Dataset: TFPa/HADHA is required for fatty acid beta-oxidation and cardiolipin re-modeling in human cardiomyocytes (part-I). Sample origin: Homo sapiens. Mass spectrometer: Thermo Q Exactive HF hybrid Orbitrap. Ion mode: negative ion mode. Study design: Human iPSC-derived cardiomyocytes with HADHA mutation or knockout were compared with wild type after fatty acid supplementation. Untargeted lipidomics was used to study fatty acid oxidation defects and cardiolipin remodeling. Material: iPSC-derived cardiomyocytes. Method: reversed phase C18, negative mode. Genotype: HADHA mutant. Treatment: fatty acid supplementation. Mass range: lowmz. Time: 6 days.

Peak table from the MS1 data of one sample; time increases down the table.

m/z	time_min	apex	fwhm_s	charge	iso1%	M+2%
102.9307	4.71	1.5e5	5	-	-	-
212.0861	4.71	9.9e5	117	-	-	-
304.2430	4.71	2.8e5	7	-	-	-
820.5491	4.72	6.2e5	3	-	-	-
203.1363	4.73	8.8e5	3	-	-	-
127.0001	4.73	8.7e5	23	-	-	-
158.9381	4.73	8.6e5	4	-	-	-
847.5719	4.73	8.4e5	3	1	65	-
101.6213	4.73	6.9e5	3	-	-	-
214.0798	4.73	6.8e5	54	1	12	-
735.5198	4.73	6.2e5	3	-	-	-
821.5548	4.73	6.2e5	3	1	61	-
748.5221	4.73	5.6e5	3	-	-	-
230.0488	4.73	5.0e5	4	-	-	-
203.1424	4.73	4.7e5	3	-	-	-
697.4805	4.73	4.4e5	2	-	-	-
805.5512	4.73	4.3e5	2	-	-	-
203.3872	4.73	4.2e5	3	-	-	-
875.5661	4.73	4.2e5	4	-	-	-
297.1528	4.73	3.9e5	4	-	-	-
166.9828	4.73	3.8e5	3	-	-	-
768.5568	4.73	3.6e5	2	-	-	-
228.3956	4.73	3.6e5	2	-	-	-
824.5449	4.73	3.5e5	4	-	-	-
673.4819	4.73	3.5e5	3	-	-	-
714.5547	4.73	3.4e5	2	-	-	-
101.5119	4.73	3.2e5	3	-	-	-
763.5486	4.73	3.2e5	3	-	-	-
434.3383	4.73	3.2e5	7	-	-	-
166.0320	4.73	3.0e5	4	-	-	-
286.1116	4.73	3.0e5	9	-	-	-
553.4951	4.73	2.8e5	2	-	-	-
671.4668	4.73	2.7e5	3	-	-	-
101.7328	4.73	2.6e5	2	-	-	-
304.2496	4.73	2.6e5	4	-	-	-
203.3930	4.73	2.2e5	4	-	-	-
288.0307	4.73	2.2e5	7	-	-	-
465.3290	4.73	2.1e5	6	-	-	-
702.5450	4.73	2.1e5	2	-	-	-
529.4506	4.73	1.9e5	2	-	-	-
228.4024	4.73	1.9e5	3	-	-	-
116.9196	4.73	1.9e5	4	-	-	-
228.6468	4.73	1.9e5	2	-	-	-
858.5274	4.73	1.8e5	2	-	-	-
859.5325	4.73	1.8e5	3	-	-	-
269.2124	4.73	1.7e5	5	-	-	-
373.3142	4.74	9.5e5	3	-	-	-
112.9844	4.75	5.7e5	3	-	-	-
188.9709	4.75	3.2e5	3	-	-	-
416.2839	4.75	2.7e5	2	-	-	-
184.0427	4.75	9.8e5	4	-	-	-
326.1875	4.75	4.5e5	4	-	-	-
265.1480	4.75	3.2e5	5	-	-	-
202.9868	4.75	3.2e5	4	-	-	-
128.0341	4.75	3.2e5	4	-	-	-
876.5747	4.75	3.0e5	4	-	-	-
220.9706	4.75	3.0e5	2	-	-	-
226.0902	4.75	2.5e5	3	-	-	-
647.4660	4.75	2.3e5	3	-	-	-
825.5644	4.75	2.1e5	4	-	-	-
445.3538	4.75	2.0e5	5	-	-	-
768.5204	4.75	1.9e5	4	-	-	-
141.0522	4.75	1.5e5	3	-	-	-
619.4625	4.75	1.5e5	3	-	-	-
849.5846	4.75	1.5e5	4	-	-	-
561.2283	4.75	1.4e5	3	-	-	-
782.5354	4.75	1.2e5	3	-	-	-
293.1758	4.76	9.1e5	9	-	-	-
464.3306	4.76	8.3e5	8	-	-	-
827.5821	4.76	7.9e5	2	1	57	-
159.9746	4.76	6.4e5	2	-	-	-
101.9325	4.76	5.5e5	5	-	-	-
117.9274	4.76	4.2e5	2	-	-	-
220.0197	4.76	3.8e5	1	-	-	-
298.1299	4.76	3.8e5	7	-	-	-
156.9800	4.76	3.6e5	6	-	-	-
891.5801	4.76	3.6e5	5	-	-	-
312.1719	4.76	3.1e5	1	-	-	-
577.4147	4.76	2.7e5	5	1	27	-
164.0456	4.76	2.4e5	3	-	-	-
508.3497	4.76	2.4e5	3	1	28	-
146.9648	4.76	1.9e5	4	-	-	-
533.4065	4.76	1.8e5	6	-	-	-
236.0960	4.76	1.7e5	4	-	-	-
766.5156	4.77	3.9e5	2	-	-	-
241.2169	4.77	3.5e5	7	-	-	-
136.8906	4.77	3.3e5	2	-	-	-
155.0704	4.77	1.9e5	5	-	-	-
215.0093	4.77	1.6e5	7	-	-	-
122.9683	4.77	1.6e5	3	-	-	-
493.3592	4.78	3.0e5	5	-	-	-
450.3151	4.78	2.8e5	4	-	-	-
383.1745	4.78	2.1e5	3	-	-	-
824.5817	4.78	1.9e5	2	-	-	-
420.3229	4.78	1.4e5	2	-	-	-
144.0556	4.79	3.2e5	10	-	-	-
969.5692	4.79	3.1e5	2	1	52	-
212.9246	4.79	1.7e5	5	-	-	-
988.4949	4.79	1.6e5	2	-	-	-
123.0552	4.79	1.2e5	2	-	-	-
